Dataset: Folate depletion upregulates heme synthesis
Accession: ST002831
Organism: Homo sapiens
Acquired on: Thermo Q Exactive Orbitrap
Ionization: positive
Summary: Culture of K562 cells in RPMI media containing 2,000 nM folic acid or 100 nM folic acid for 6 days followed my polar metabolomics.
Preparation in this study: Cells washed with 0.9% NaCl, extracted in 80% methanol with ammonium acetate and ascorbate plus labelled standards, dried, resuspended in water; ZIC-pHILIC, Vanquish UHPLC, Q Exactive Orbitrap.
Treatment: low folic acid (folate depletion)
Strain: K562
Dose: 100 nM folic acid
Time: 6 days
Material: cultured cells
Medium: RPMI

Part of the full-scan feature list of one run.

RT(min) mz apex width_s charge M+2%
5.42 425.301 1.4e5 17 - -
5.42 257.113 1.4e5 69 - -
5.42 258.098 1.2e5 32 - -
5.42 146.081 1.1e5 19 - -
5.42 417.067 1.1e5 15 - -
5.42 152.035 1.0e5 13 - -
5.46 92.110 9.7e5 15 - -
5.46 306.082 7.7e5 50 1 -
5.46 154.050 6.4e5 26 - -
5.46 172.061 5.1e5 48 - -
5.46 288.072 4.2e5 28 - -
5.46 370.234 4.2e5 19 - -
5.46 132.107 3.6e5 13 - -
5.46 276.155 3.0e5 13 - -
5.46 133.099 2.0e5 17 - -
5.46 210.040 2.0e5 50 - -
5.46 138.116 1.9e5 13 - -
5.46 746.606 1.6e5 15 - -
5.46 279.059 1.5e5 33 - -
5.46 132.062 1.5e5 13 - -
5.46 228.232 1.4e5 46 - -
5.46 313.067 1.4e5 41 - -
5.46 285.108 1.4e5 52 - -
5.46 444.150 1.2e5 13 - -
5.46 353.192 1.2e5 9 - -
5.46 296.044 1.1e5 24 - -
5.46 181.061 1.1e5 22 - -
5.46 126.055 9.9e4 13 - -
5.49 159.077 1.4e6 15 - -
5.49 259.103 8.1e5 17 - -
5.49 101.035 1.5e5 13 - -
5.49 167.043 1.3e5 11 - -
5.49 415.171 1.1e5 13 - -
5.53 276.072 4.6e5 50 - -
5.53 230.114 2.7e5 24 - -
5.53 145.061 2.6e5 15 - -
5.53 154.061 2.4e5 30 - -
5.53 281.086 1.5e5 11 - -
5.53 194.066 1.4e5 13 - -
5.53 127.062 1.3e5 15 - -
